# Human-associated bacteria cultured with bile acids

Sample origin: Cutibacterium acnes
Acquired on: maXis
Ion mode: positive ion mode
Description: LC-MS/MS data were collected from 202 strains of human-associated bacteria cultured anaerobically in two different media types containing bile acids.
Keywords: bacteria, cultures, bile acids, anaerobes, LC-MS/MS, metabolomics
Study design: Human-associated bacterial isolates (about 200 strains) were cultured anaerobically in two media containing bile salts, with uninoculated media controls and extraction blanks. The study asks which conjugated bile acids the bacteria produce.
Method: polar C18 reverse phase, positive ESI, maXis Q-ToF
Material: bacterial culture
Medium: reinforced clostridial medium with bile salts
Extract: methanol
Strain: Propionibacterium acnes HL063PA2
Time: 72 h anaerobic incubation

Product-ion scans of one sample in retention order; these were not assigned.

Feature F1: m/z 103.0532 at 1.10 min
(75.0247 : 2)
(76.0314 : 11)
(77.0378 : 100)
(78.0416 : 8)
(81.0327 : 3)
(95.0479 : 27)
(103.0532 : 30)

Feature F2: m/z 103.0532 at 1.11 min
(75.0227 : 4)
(76.0283 : 4)
(77.0370 : 100)
(78.0408 : 15)
(81.0326 : 4)
(88.9985 : 1)
(93.0672 : 2)
(95.0487 : 34)
(96.0680 : 1)
(103.0532 : 27)

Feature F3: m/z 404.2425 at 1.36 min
(82.0638 : 28)
(84.0426 : 27)
(84.0798 : 21)
(86.0953 : 40)
(97.0749 : 17)
(98.0616 : 20)
(102.0839 : 11)
(110.0724 : 16)
(116.0328 : 12)
(127.0849 : 14)
(129.1014 : 45)
(140.0738 : 12)
(141.1014 : 28)
(144.0946 : 13)
(188.1033 : 16)
(189.0853 : 19)
(195.0872 : 19)
(195.1470 : 100)
(196.1544 : 23)
(205.0965 : 11)
(213.1234 : 23)
(213.1647 : 12)
(220.0500 : 11)
(223.1418 : 55)
(225.1593 : 28)
(231.1042 : 15)
(235.1024 : 13)
(245.1137 : 13)
(258.1270 : 12)
(272.0821 : 13)
(285.1442 : 12)
(299.1286 : 13)
(310.1696 : 20)
(320.1947 : 70)
(321.2026 : 12)
(360.1302 : 12)

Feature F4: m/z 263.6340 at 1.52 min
(75.0576 : 4)
(83.0594 : 5)
(84.0438 : 55)
(84.0794 : 10)
(85.0277 : 4)
(85.0478 : 4)
(86.0953 : 40)
(93.0433 : 2)
(96.0439 : 6)
(102.0529 : 5)
(110.0702 : 100)
(111.0714 : 6)
(112.0865 : 3)
(113.0691 : 3)
(122.0714 : 5)
(129.1017 : 6)
(136.0770 : 4)
(138.0636 : 5)
(141.0626 : 3)
(143.1154 : 4)
(156.0768 : 5)
(157.1345 : 5)
(164.0868 : 2)
(166.0610 : 5)
(169.0616 : 3)
(181.1060 : 7)
(182.1275 : 5)
(183.1444 : 2)
(203.1099 : 3)
(209.0976 : 11)
(227.1135 : 40)
(228.1178 : 6)
(234.1218 : 3)
(244.1629 : 8)
(245.1206 : 3)
(245.1425 : 4)

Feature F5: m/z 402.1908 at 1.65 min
(84.0429 : 33)
(84.0792 : 100)
(86.0594 : 40)
(86.0944 : 26)
(102.0567 : 17)
(110.0700 : 55)
(129.0684 : 21)
(129.1009 : 62)
(136.0755 : 25)
(157.0969 : 19)
(169.1309 : 33)
(170.1319 : 19)
(173.0907 : 52)
(173.1280 : 35)
(175.1196 : 26)
(185.0909 : 20)
(186.0914 : 17)
(195.1514 : 37)
(208.1100 : 16)
(211.1431 : 15)
(215.1398 : 31)
(221.1285 : 72)
(223.1449 : 20)
(230.1203 : 22)
(244.1143 : 20)
(258.1442 : 22)
(269.1487 : 67)
(271.0547 : 18)
(303.1179 : 16)
(314.1373 : 17)
(320.1957 : 33)
(332.1569 : 16)
(350.2039 : 21)
(358.1867 : 26)
(386.0709 : 16)
(400.2239 : 18)

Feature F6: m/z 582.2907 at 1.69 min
(85.0465 : 12)
(86.0596 : 21)
(86.0930 : 15)
(115.0879 : 12)
(120.0849 : 10)
(130.0840 : 10)
(155.1146 : 11)
(171.0752 : 11)
(180.0970 : 15)
(187.1109 : 21)
(188.1122 : 10)
(191.1173 : 12)
(209.1298 : 12)
(217.0880 : 10)
(226.1181 : 17)
(226.1607 : 11)
(231.1469 : 12)
(268.1267 : 21)
(284.1239 : 10)
(293.1143 : 11)
(339.1660 : 15)
(357.1776 : 53)
(374.1334 : 13)
(396.1874 : 13)
(414.2317 : 15)
(419.1628 : 11)
(446.7216 : 13)
(454.2262 : 100)
(455.2357 : 13)
(456.2382 : 10)
(497.2242 : 14)
(511.2495 : 12)
(512.2635 : 16)
(522.1521 : 11)
(579.2996 : 11)
(582.2863 : 15)

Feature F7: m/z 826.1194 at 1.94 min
(146.0615 : 2)
(159.0897 : 2)
(188.0692 : 26)
(189.0704 : 4)
(203.0523 : 2)
(205.0967 : 8)
(477.9927 : 1)
(540.0031 : 2)
(558.0149 : 1)
(622.0294 : 100)
(623.0306 : 11)
(624.0290 : 4)
(644.0159 : 1)

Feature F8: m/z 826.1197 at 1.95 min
(132.0817 : 1)
(144.0829 : 1)
(146.0611 : 3)
(159.0919 : 1)
(188.0696 : 31)
(189.0733 : 5)
(205.0950 : 12)
(206.0971 : 2)
(539.9984 : 2)
(622.0297 : 100)
(623.0338 : 17)
(624.0383 : 1)
(644.0157 : 2)

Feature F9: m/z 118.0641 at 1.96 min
(90.0455 : 11)
(91.0533 : 100)
(103.0584 : 7)
(116.0554 : 11)
(118.0641 : 28)

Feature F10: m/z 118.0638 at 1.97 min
(78.9839 : 11)
(89.0398 : 22)
(90.0414 : 8)
(91.0532 : 100)
(92.0555 : 10)
(95.0420 : 5)
(99.8874 : 4)
(103.0533 : 5)
(115.0055 : 4)
(115.0423 : 6)
(116.0595 : 5)
(118.0641 : 76)

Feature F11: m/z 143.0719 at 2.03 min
(77.0363 : 2)
(79.0472 : 2)
(84.9590 : 5)
(89.0369 : 10)
(90.0439 : 13)
(91.0530 : 30)
(94.0644 : 2)
(100.9270 : 2)
(102.0108 : 2)
(103.0516 : 1)
(103.9531 : 2)
(104.0112 : 3)
(113.9586 : 3)
(114.0888 : 2)
(115.0534 : 100)
(116.0587 : 21)
(117.0560 : 40)
(117.0915 : 2)
(118.0635 : 12)
(119.0186 : 1)
(127.0520 : 5)
(128.0547 : 7)
(129.0379 : 2)
(129.0580 : 2)
(136.9506 : 2)
(140.0444 : 3)
(141.0552 : 4)
(143.0715 : 66)

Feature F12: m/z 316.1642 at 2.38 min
(84.0800 : 1)
(86.0957 : 8)
(104.0521 : 8)
(110.0702 : 2)
(112.0860 : 6)
(115.0872 : 1)
(116.0701 : 1)
(120.0805 : 3)
(129.1010 : 3)
(130.0493 : 1)
(140.0792 : 2)
(141.1033 : 2)
(157.1064 : 3)
(159.1118 : 2)
(169.1346 : 2)
(171.1478 : 4)
(173.1272 : 6)
(175.1181 : 2)
(183.1238 : 7)
(183.1485 : 3)
(185.0923 : 2)
(188.0935 : 1)
(195.0757 : 3)
(200.1505 : 11)
(212.1024 : 1)
(213.0875 : 12)
(217.1498 : 2)
(222.1231 : 1)
(227.1126 : 6)
(229.1538 : 9)
(230.1577 : 1)
(255.1080 : 8)
(272.1345 : 100)
(273.1378 : 12)
(274.1413 : 2)

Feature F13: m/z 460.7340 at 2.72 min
(86.0954 : 29)
(118.0843 : 67)
(120.0807 : 41)
(129.1006 : 26)
(157.0923 : 16)
(169.1305 : 15)
(170.0784 : 17)
(180.1009 : 33)
(182.1104 : 14)
(183.1161 : 19)
(188.0939 : 21)
(198.1115 : 19)
(199.1064 : 23)
(216.1254 : 42)
(217.1326 : 58)
(221.1267 : 30)
(223.1451 : 28)
(227.1013 : 69)
(227.1731 : 18)
(229.1176 : 27)
(229.1548 : 38)
(245.1279 : 73)
(249.1230 : 88)
(251.1397 : 43)
(261.1246 : 25)
(269.1483 : 61)
(279.1335 : 100)
(287.1576 : 31)
(297.1454 : 71)
(315.1553 : 71)
(316.1611 : 16)
(326.1661 : 22)
(344.1801 : 24)
(346.1845 : 28)
(376.1877 : 16)
(412.2114 : 38)

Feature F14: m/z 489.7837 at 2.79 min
(86.0953 : 32)
(87.1000 : 6)
(104.0539 : 6)
(115.0847 : 5)
(116.0692 : 8)
(119.0491 : 5)
(120.0766 : 5)
(126.0518 : 4)
(136.0757 : 6)
(173.1289 : 32)
(174.1317 : 7)
(183.1116 : 5)
(195.1102 : 5)
(197.1245 : 6)
(201.1234 : 8)
(215.1352 : 8)
(226.0788 : 5)
(226.1183 : 45)
(227.1207 : 7)
(229.1539 : 100)
(230.1577 : 13)
(243.1064 : 5)
(243.1297 : 6)
(263.1367 : 12)
(295.1403 : 9)
(312.1700 : 8)
(323.1364 : 11)
(326.2058 : 68)
(327.2085 : 11)
(338.1844 : 4)
(340.1617 : 47)
(341.1647 : 13)
(425.2533 : 9)
(437.2080 : 5)
(453.2434 : 34)
(454.2400 : 7)

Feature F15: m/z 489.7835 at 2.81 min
(86.0956 : 24)
(116.0683 : 3)
(120.0798 : 8)
(136.0737 : 5)
(173.1276 : 40)
(183.1476 : 4)
(197.1295 : 3)
(198.1235 : 5)
(201.1239 : 9)
(215.1359 : 4)
(226.1195 : 33)
(227.1761 : 3)
(229.1540 : 100)
(230.1559 : 8)
(235.1467 : 7)
(244.1402 : 3)
(245.0908 : 4)
(245.1266 : 23)
(245.1883 : 3)
(246.1252 : 3)
(263.1346 : 4)
(298.1722 : 4)
(311.1706 : 3)
(312.1627 : 6)
(323.1305 : 6)
(326.2075 : 48)
(327.2128 : 6)
(338.1577 : 4)
(340.1581 : 28)
(341.1628 : 10)
(377.1417 : 3)
(408.2229 : 4)
(425.2471 : 10)
(426.2484 : 4)
(436.2220 : 4)
(453.2455 : 22)

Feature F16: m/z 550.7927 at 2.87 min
(86.0956 : 6)
(116.0691 : 3)
(120.0791 : 2)
(133.0602 : 6)
(136.0751 : 16)
(137.0766 : 3)
(155.0809 : 15)
(183.1491 : 14)
(211.1455 : 3)
(213.0861 : 14)
(217.1321 : 14)
(229.1522 : 2)
(230.1126 : 100)
(231.1149 : 11)
(235.1440 : 15)
(236.1467 : 4)
(240.1717 : 3)
(245.1268 : 10)
(252.1330 : 9)
(261.1221 : 3)
(263.1404 : 9)
(264.1389 : 3)
(269.1628 : 3)
(326.2080 : 4)
(337.2225 : 34)
(338.2232 : 6)
(342.1822 : 3)
(360.1894 : 4)
(365.2186 : 20)
(366.2196 : 4)
(399.2032 : 6)
(436.2917 : 2)
(439.1940 : 8)
(440.1983 : 3)
(464.2862 : 3)
(484.2908 : 3)

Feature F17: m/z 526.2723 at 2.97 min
(99.0482 : 5)
(110.0684 : 8)
(120.0794 : 8)
(121.0807 : 5)
(126.0518 : 9)
(127.0843 : 12)
(155.0802 : 19)
(169.1286 : 9)
(171.1507 : 6)
(183.1502 : 5)
(198.1102 : 4)
(200.1424 : 6)
(217.1322 : 19)
(229.1538 : 100)
(244.1282 : 5)
(245.1282 : 10)
(280.1134 : 10)
(286.1795 : 6)
(313.1534 : 8)
(315.1677 : 5)
(341.1508 : 11)
(342.1509 : 5)
(343.1676 : 12)
(361.1792 : 7)
(371.1604 : 11)
(376.2244 : 6)
(376.6830 : 7)
(379.1825 : 5)
(389.1794 : 10)
(394.8142 : 5)
(399.1970 : 13)
(407.1868 : 15)
(425.2100 : 26)
(425.7103 : 11)
(426.2089 : 5)
(438.2061 : 5)

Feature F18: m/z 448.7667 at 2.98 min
(84.0426 : 31)
(86.0949 : 47)
(101.0708 : 16)
(104.0521 : 21)
(110.0724 : 19)
(116.0690 : 100)
(120.0791 : 31)
(126.0542 : 38)
(131.1177 : 13)
(171.1472 : 48)
(181.0984 : 13)
(183.1284 : 18)
(185.1253 : 11)
(195.1109 : 23)
(199.1416 : 13)
(203.0791 : 11)
(213.0787 : 11)
(215.1393 : 11)
(217.1316 : 70)
(226.1243 : 23)
(227.1049 : 18)
(231.1486 : 15)
(233.1641 : 21)
(239.1723 : 16)
(245.1298 : 40)
(250.1269 : 11)
(261.1199 : 13)
(284.1359 : 11)
(294.1436 : 12)
(294.1830 : 19)
(302.9966 : 11)
(342.1811 : 83)
(347.2072 : 13)
(421.1298 : 12)
(425.2396 : 11)
(427.2738 : 23)

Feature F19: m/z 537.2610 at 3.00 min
(107.0554 : 41)
(110.0710 : 35)
(120.0814 : 60)
(138.0901 : 58)
(146.0298 : 55)
(154.0852 : 46)
(155.0780 : 49)
(156.0711 : 36)
(158.0451 : 42)
(182.1166 : 100)
(199.1056 : 51)
(216.1206 : 88)
(226.1104 : 51)
(227.1073 : 34)
(227.1664 : 37)
(229.1506 : 51)
(230.1185 : 39)
(251.1059 : 36)
(263.1093 : 48)
(286.1828 : 36)
(295.1281 : 40)
(297.1487 : 37)
(313.1529 : 83)
(315.1694 : 50)
(343.1748 : 75)
(361.1739 : 73)
(372.1518 : 38)
(389.1737 : 47)
(420.2375 : 47)
(453.2404 : 43)
(495.2404 : 63)
(495.7509 : 39)
(499.2752 : 37)
(503.3011 : 39)
(523.7812 : 40)
(530.2816 : 45)

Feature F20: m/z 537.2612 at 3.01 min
(86.0945 : 44)
(126.0535 : 50)
(138.0537 : 59)
(181.0930 : 43)
(198.1133 : 58)
(211.1431 : 57)
(213.1583 : 58)
(214.0880 : 63)
(215.0855 : 48)
(216.1272 : 61)
(217.1257 : 60)
(224.0984 : 51)
(225.1612 : 50)
(229.1124 : 56)
(262.1137 : 70)
(263.1348 : 64)
(287.1723 : 41)
(308.1696 : 41)
(313.1468 : 97)
(314.1581 : 43)
(315.1586 : 48)
(324.1443 : 54)
(339.1629 : 45)
(341.1449 : 58)
(343.1690 : 74)
(353.2015 : 48)
(361.1720 : 100)
(378.0440 : 55)
(392.3249 : 67)
(405.2075 : 50)
(413.4952 : 42)
(433.1985 : 62)
(444.2282 : 80)
(479.7253 : 44)
(495.2376 : 68)
(495.7302 : 49)

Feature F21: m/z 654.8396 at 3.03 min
(84.0781 : 20)
(86.0953 : 55)
(110.0739 : 17)
(116.0701 : 42)
(120.0787 : 18)
(198.1128 : 52)
(214.1144 : 15)
(216.1223 : 41)
(217.1258 : 25)
(244.1299 : 19)
(258.1043 : 14)
(277.1528 : 30)
(279.1741 : 33)
(280.1742 : 25)
(297.1791 : 100)
(307.1641 : 25)
(312.2251 : 16)
(315.1938 : 17)
(318.1364 : 16)
(326.2088 : 20)
(342.1499 : 15)
(343.1809 : 14)
(344.1898 : 15)
(360.1981 : 22)
(442.2563 : 16)
(464.1461 : 17)
(474.7399 : 56)
(475.2397 : 53)
(565.0303 : 15)
(578.2957 : 19)
(600.3053 : 17)
(606.8176 : 16)
(611.5630 : 15)
(612.8107 : 25)
(627.8146 : 35)
(628.3351 : 37)

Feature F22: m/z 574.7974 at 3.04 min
(86.0965 : 13)
(110.0698 : 12)
(116.0696 : 100)
(120.0794 : 18)
(155.0518 : 13)
(155.0813 : 25)
(169.1322 : 15)
(170.0615 : 12)
(183.1485 : 67)
(185.1290 : 12)
(197.0979 : 12)
(197.1277 : 15)
(211.1406 : 14)
(215.1040 : 13)
(217.1354 : 18)
(229.1558 : 25)
(245.1180 : 19)
(337.2192 : 13)
(341.1601 : 23)
(343.1676 : 26)
(351.1718 : 12)
(353.1417 : 12)
(365.2137 : 24)
(371.1590 : 35)
(379.1918 : 16)
(389.1716 : 15)
(394.6823 : 13)
(399.2034 : 52)
(401.2012 : 14)
(417.2568 : 13)
(426.1733 : 12)
(451.2088 : 19)
(512.2866 : 24)
(522.8004 : 13)
(523.8322 : 15)
(557.2869 : 14)

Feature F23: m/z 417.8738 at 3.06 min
(80.0574 : 17)
(86.0959 : 100)
(87.0986 : 18)
(116.0695 : 21)
(136.0754 : 34)
(171.0821 : 15)
(186.1295 : 15)
(229.1379 : 15)
(237.1595 : 14)
(256.1103 : 22)
(259.9554 : 16)
(265.1225 : 17)
(295.0858 : 15)
(310.1542 : 26)
(339.1570 : 27)
(345.6714 : 30)
(353.1913 : 14)
(355.1848 : 15)
(358.1403 : 18)
(366.1455 : 16)
(367.1940 : 18)
(373.1891 : 15)
(379.1501 : 18)
(385.1938 : 15)
(388.7019 : 16)
(391.6782 : 18)
(392.1883 : 20)
(394.1883 : 28)
(395.2100 : 16)
(397.1766 : 24)

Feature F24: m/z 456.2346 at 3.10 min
(86.0950 : 5)
(91.0557 : 3)
(110.0717 : 5)
(118.0638 : 5)
(120.0790 : 15)
(121.0856 : 5)
(136.0748 : 100)
(137.0770 : 6)
(141.1034 : 3)
(184.1579 : 3)
(198.1251 : 3)
(199.0587 : 3)
(208.0772 : 4)
(217.1349 : 7)
(219.1488 : 8)
(227.1195 : 4)
(229.1207 : 8)
(229.1548 : 9)
(235.1440 : 31)
(236.1445 : 3)
(245.1255 : 7)
(246.0261 : 5)
(292.0949 : 3)
(292.1292 : 4)
(325.1700 : 15)
(344.1860 : 4)
(362.1611 : 3)
(375.1754 : 3)
(383.2225 : 7)
(388.6561 : 3)
(392.6865 : 3)
(403.1882 : 5)
(405.2103 : 6)
(421.1370 : 4)
(423.1489 : 3)
(439.2075 : 8)

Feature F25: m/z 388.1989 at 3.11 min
(120.0781 : 24)
(154.1257 : 12)
(171.1476 : 100)
(172.1486 : 17)
(173.1539 : 14)
(177.1002 : 26)
(197.1299 : 14)
(199.1424 : 14)
(217.1308 : 12)
(269.1270 : 11)
(297.1384 : 25)
(311.1372 : 16)
(313.1352 : 12)
(318.1182 : 27)
(320.1442 : 30)
(337.1542 : 18)
(345.6687 : 12)
(346.6763 : 48)
(352.6558 : 13)
(359.6609 : 19)
(360.1594 : 24)
(360.6704 : 17)
(367.1545 : 13)
(368.6700 : 33)
(369.1668 : 38)
(384.6716 : 13)
(385.1749 : 13)

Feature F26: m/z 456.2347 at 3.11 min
(86.0966 : 4)
(110.0695 : 4)
(114.9743 : 2)
(136.0745 : 100)
(137.0790 : 7)
(138.0791 : 3)
(164.9184 : 2)
(199.0991 : 2)
(218.1333 : 2)
(219.1479 : 5)
(227.1009 : 4)
(228.1734 : 2)
(229.1557 : 3)
(230.1576 : 5)
(235.1435 : 21)
(236.1468 : 7)
(245.1275 : 9)
(263.1353 : 3)
(293.1190 : 4)
(296.1568 : 3)
(318.1822 : 3)
(322.2040 : 2)
(325.1746 : 4)
(325.6704 : 2)
(326.1673 : 2)
(355.9623 : 3)
(369.2364 : 2)
(405.2016 : 2)
(410.8253 : 3)
(415.4681 : 2)
(423.9190 : 3)
(425.2303 : 2)
(432.7018 : 3)
(439.2000 : 6)
(453.2550 : 2)
(454.0701 : 2)

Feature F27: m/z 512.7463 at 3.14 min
(86.0952 : 17)
(120.0796 : 36)
(136.0751 : 22)
(137.0726 : 11)
(153.0154 : 13)
(179.0867 : 10)
(217.1355 : 17)
(226.1127 : 14)
(261.0835 : 15)
(277.1560 : 10)
(310.1554 : 21)
(319.1565 : 15)
(326.1127 : 14)
(334.1819 : 11)
(336.0263 : 12)
(337.2122 : 12)
(338.1224 : 14)
(339.1973 : 10)
(347.1644 : 11)
(358.2122 : 11)
(392.1838 : 10)
(399.2144 : 10)
(406.1250 : 11)
(407.6748 : 36)
(408.1765 : 16)
(424.2510 : 10)
(437.2223 : 10)
(441.2147 : 100)
(441.7194 : 69)
(442.7200 : 18)
(455.2604 : 22)
(464.2198 : 42)
(465.2226 : 15)
(471.7627 : 10)
(489.2921 : 10)
(512.7402 : 65)

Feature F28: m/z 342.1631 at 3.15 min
(86.0952 : 59)
(95.0858 : 34)
(96.0783 : 28)
(116.0686 : 35)
(117.0742 : 41)
(119.0498 : 61)
(136.0761 : 100)
(136.9185 : 29)
(200.0193 : 34)
(212.0406 : 31)
(212.0755 : 31)
(215.0780 : 30)
(216.1416 : 31)
(233.0882 : 52)
(236.0611 : 31)
(259.0927 : 60)
(260.1170 : 38)
(269.9207 : 42)
(271.0617 : 38)
(276.1187 : 64)
(282.1327 : 50)
(283.1205 : 30)
(287.1220 : 33)
(296.1522 : 45)
(297.1283 : 33)
(310.1469 : 48)
(314.1888 : 68)
(319.0039 : 37)
(319.1514 : 29)
(319.6617 : 44)
(323.1402 : 41)
(328.9301 : 34)
(331.1506 : 44)

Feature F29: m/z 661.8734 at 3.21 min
(84.0423 : 15)
(86.0940 : 17)
(116.0702 : 14)
(129.0994 : 13)
(131.0778 : 11)
(136.0751 : 28)
(148.0579 : 30)
(186.1188 : 15)
(207.1015 : 12)
(227.1002 : 23)
(228.1340 : 13)
(244.1257 : 17)
(245.1120 : 100)
(246.1157 : 18)
(284.1551 : 13)
(300.1899 : 17)
(326.1638 : 10)
(328.1432 : 12)
(342.1557 : 10)
(342.1869 : 15)
(343.2095 : 11)
(344.1833 : 16)
(346.2174 : 12)
(398.2490 : 15)
(423.0768 : 12)
(474.1818 : 11)
(496.3274 : 17)
(530.7407 : 11)
(580.6053 : 17)
(582.2659 : 11)
(583.3328 : 31)
(584.3647 : 13)
(603.0270 : 13)
(620.2556 : 11)
(637.2644 : 11)
(650.3985 : 11)

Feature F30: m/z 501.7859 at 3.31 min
(86.0958 : 20)
(115.0853 : 5)
(120.0796 : 20)
(127.0856 : 22)
(136.0740 : 44)
(155.0796 : 15)
(156.0803 : 5)
(183.1482 : 9)
(185.1636 : 51)
(211.1448 : 9)
(213.1590 : 44)
(214.1573 : 9)
(217.1317 : 23)
(218.1316 : 6)
(229.1552 : 100)
(230.1555 : 18)
(233.1366 : 7)
(245.1262 : 21)
(252.1301 : 9)
(261.1224 : 14)
(263.1365 : 6)
(284.1411 : 6)
(286.1758 : 49)
(302.1472 : 12)
(337.2141 : 6)
(376.2293 : 5)
(380.2011 : 7)
(381.2005 : 6)
(383.2266 : 32)
(384.2318 : 17)
(388.1968 : 7)
(399.2037 : 17)
(408.1954 : 6)
(468.2647 : 7)
(473.2692 : 6)
(485.8649 : 6)

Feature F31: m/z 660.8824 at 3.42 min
(86.0964 : 10)
(101.0693 : 8)
(120.0820 : 8)
(169.1329 : 20)
(197.1277 : 20)
(198.1304 : 6)
(199.1061 : 29)
(212.1158 : 5)
(217.1375 : 5)
(227.1021 : 60)
(228.1047 : 6)
(229.1168 : 10)
(246.1225 : 6)
(247.1278 : 13)
(294.1812 : 9)
(295.1911 : 9)
(296.1948 : 19)
(297.1967 : 7)
(326.1617 : 5)
(342.1831 : 7)
(344.1801 : 100)
(345.1836 : 24)
(355.1543 : 7)
(395.2603 : 27)
(454.2262 : 9)
(455.2599 : 5)
(456.2581 : 6)
(472.2404 : 7)
(472.2852 : 7)
(486.2750 : 9)
(492.3223 : 7)
(554.3333 : 5)
(555.3188 : 5)
(583.3235 : 25)
(584.3192 : 8)
(585.3366 : 7)

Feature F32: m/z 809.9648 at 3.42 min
(86.0962 : 3)
(161.0931 : 2)
(168.0591 : 2)
(187.0865 : 2)
(195.1114 : 3)
(200.1365 : 4)
(227.1122 : 2)
(228.1290 : 2)
(263.1360 : 19)
(264.1341 : 4)
(273.1163 : 2)
(286.1471 : 3)
(329.1544 : 2)
(355.0472 : 2)
(356.0611 : 2)
(360.1927 : 100)
(361.1938 : 24)
(391.2118 : 2)
(397.2570 : 2)
(425.2443 : 2)
(459.2638 : 3)
(460.2572 : 3)
(467.7703 : 4)
(513.2291 : 2)
(525.3168 : 2)
(535.3428 : 2)
(537.3024 : 2)
(564.3372 : 2)
(608.3489 : 2)
(636.3666 : 2)
(638.3432 : 3)
(639.3614 : 3)
(742.3799 : 2)
(765.4246 : 2)
(785.8435 : 2)
(807.4470 : 2)

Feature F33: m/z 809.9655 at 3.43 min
(86.0949 : 7)
(120.0806 : 5)
(201.0820 : 2)
(211.1089 : 2)
(240.1270 : 3)
(258.1524 : 2)
(263.1379 : 23)
(264.1407 : 4)
(309.2107 : 2)
(311.0794 : 2)
(316.1809 : 2)
(325.1919 : 4)
(360.1898 : 100)
(361.1939 : 17)
(362.1860 : 3)
(395.2637 : 3)
(424.1954 : 2)
(426.2274 : 3)
(467.2750 : 4)
(475.7256 : 2)
(497.2480 : 2)
(518.3078 : 2)
(552.5283 : 2)
(580.8386 : 3)
(596.3835 : 2)
(602.3021 : 3)
(630.5568 : 2)
(631.0184 : 2)
(638.3436 : 5)
(640.3591 : 2)
(646.0892 : 2)
(657.8114 : 2)
(669.7009 : 2)
(727.9264 : 3)
(746.4492 : 2)
(765.4329 : 5)

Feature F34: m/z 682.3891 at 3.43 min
(120.0797 : 19)
(128.9525 : 10)
(169.1284 : 19)
(197.1267 : 14)
(201.1171 : 16)
(230.1137 : 22)
(257.7369 : 10)
(263.1379 : 87)
(280.1277 : 11)
(286.1400 : 19)
(296.2056 : 12)
(312.2276 : 11)
(325.1944 : 12)
(333.3000 : 11)
(340.1561 : 20)
(357.1760 : 13)
(360.1923 : 100)
(361.1960 : 37)
(361.2316 : 13)
(367.2619 : 10)
(395.2613 : 12)
(401.1788 : 10)
(419.2711 : 12)
(436.2256 : 10)
(453.2394 : 19)
(492.2910 : 11)
(499.2657 : 13)
(522.2585 : 10)
(536.2426 : 13)
(537.2951 : 11)
(576.8120 : 11)
(635.3379 : 14)
(636.8709 : 11)
(638.3427 : 24)
(651.0995 : 11)
(653.3622 : 22)

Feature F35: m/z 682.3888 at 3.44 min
(86.0952 : 16)
(129.1015 : 18)
(187.1115 : 10)
(187.1459 : 17)
(197.1321 : 17)
(198.1275 : 11)
(209.0969 : 14)
(216.1438 : 15)
(226.1239 : 10)
(244.1327 : 14)
(263.1346 : 30)
(264.1426 : 13)
(323.1446 : 11)
(325.1765 : 10)
(333.1374 : 10)
(340.1612 : 13)
(340.1766 : 14)
(350.6701 : 11)
(360.1904 : 100)
(361.1975 : 26)
(391.2338 : 15)
(397.4529 : 14)
(400.7064 : 10)
(409.1982 : 12)
(431.2544 : 16)
(453.2458 : 31)
(476.7303 : 10)
(488.1774 : 11)
(494.7967 : 11)
(537.2890 : 11)
(557.8843 : 12)
(601.2067 : 10)
(611.3555 : 15)
(638.3655 : 15)
(653.3835 : 12)
(680.8772 : 16)

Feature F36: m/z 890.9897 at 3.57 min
(84.0430 : 17)
(86.0585 : 16)
(86.0945 : 13)
(129.1016 : 14)
(136.0751 : 32)
(143.1195 : 15)
(208.0934 : 15)
(215.1039 : 12)
(240.1461 : 13)
(245.1144 : 23)
(255.0794 : 14)
(263.1352 : 17)
(283.1496 : 12)
(292.1758 : 16)
(353.1774 : 15)
(360.1559 : 15)
(360.1913 : 100)
(361.1963 : 37)
(371.1878 : 13)
(384.2497 : 14)
(399.1931 : 14)
(409.2102 : 22)
(459.2519 : 13)
(519.2994 : 14)
(554.8129 : 13)
(592.5649 : 13)
(650.3423 : 12)
(707.3512 : 12)
(752.3030 : 13)
(763.4502 : 16)
(781.3843 : 16)
(793.2075 : 13)
(836.7243 : 14)
(848.7610 : 14)
(887.2592 : 16)
(887.9406 : 17)

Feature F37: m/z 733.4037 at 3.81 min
(84.0430 : 7)
(103.0554 : 6)
(110.0677 : 6)
(120.0808 : 18)
(145.0593 : 9)
(147.1181 : 8)
(149.0295 : 6)
(183.1129 : 6)
(200.1428 : 6)
(203.0696 : 6)
(216.1373 : 6)
(225.1408 : 6)
(227.0984 : 12)
(245.1169 : 6)
(248.0981 : 7)
(277.9797 : 6)
(294.1481 : 6)
(318.1392 : 6)
(319.2441 : 10)
(335.2336 : 6)
(337.2482 : 8)
(355.2610 : 22)
(356.2797 : 10)
(373.2774 : 11)
(391.2528 : 10)
(481.2971 : 9)
(482.2535 : 6)
(499.3022 : 100)
(500.3120 : 24)
(500.5441 : 6)
(517.3137 : 30)
(518.3273 : 12)
(521.1827 : 8)
(547.7858 : 6)
(554.3430 : 7)
(713.2948 : 7)

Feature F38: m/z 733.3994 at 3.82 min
(86.0958 : 10)
(95.0827 : 4)
(127.0888 : 6)
(129.1046 : 12)
(165.0248 : 5)
(167.1208 : 7)
(197.1329 : 7)
(200.1456 : 6)
(221.1429 : 7)
(227.1029 : 7)
(228.1327 : 5)
(241.0345 : 5)
(242.1264 : 5)
(319.2352 : 12)
(332.1369 : 4)
(335.2396 : 6)
(337.2531 : 27)
(338.2503 : 6)
(342.1783 : 11)
(355.2659 : 35)
(433.1825 : 4)
(450.3902 : 6)
(457.2745 : 5)
(481.2867 : 5)
(499.3051 : 100)
(500.3084 : 26)
(502.3108 : 5)
(517.3215 : 22)
(518.3187 : 10)
(537.2917 : 6)
(562.2061 : 5)
(583.3192 : 5)
(588.9127 : 6)
(606.7725 : 4)
(693.3896 : 6)
(693.9806 : 7)

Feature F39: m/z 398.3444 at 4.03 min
(98.0959 : 8)
(112.9902 : 4)
(115.9568 : 7)
(133.9685 : 4)
(152.0354 : 7)
(160.9208 : 5)
(198.9397 : 8)
(206.9252 : 13)
(211.1432 : 8)
(224.9358 : 4)
(229.9185 : 4)
(235.0066 : 7)
(236.9277 : 7)
(244.0817 : 12)
(259.1282 : 6)
(269.0175 : 7)
(282.7805 : 6)
(292.8659 : 5)
(295.9899 : 6)
(296.9030 : 5)
(302.9437 : 9)
(322.1707 : 8)
(332.1053 : 4)
(332.8593 : 10)
(346.9880 : 7)
(352.0883 : 5)
(355.9094 : 5)
(357.1382 : 5)
(368.2423 : 5)
(374.9642 : 5)
(396.2957 : 7)
(398.3427 : 100)

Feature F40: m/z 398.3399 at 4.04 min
(86.9674 : 6)
(113.0199 : 7)
(115.9648 : 9)
(131.0834 : 6)
(160.9137 : 7)
(163.8910 : 8)
(188.9202 : 8)
(191.9538 : 8)
(196.8951 : 7)
(212.0098 : 7)
(216.9069 : 9)
(242.9067 : 8)
(243.0089 : 7)
(246.9382 : 6)
(247.9337 : 6)
(249.0774 : 8)
(251.0059 : 6)
(255.0263 : 10)
(263.0627 : 7)
(292.1616 : 6)
(295.0995 : 5)
(299.9670 : 5)
(308.9727 : 8)
(310.8899 : 9)
(337.0748 : 8)
(337.1519 : 10)
(346.8816 : 6)
(350.0642 : 7)
(371.0464 : 6)
(391.1172 : 10)
(396.0700 : 6)
(398.3404 : 100)
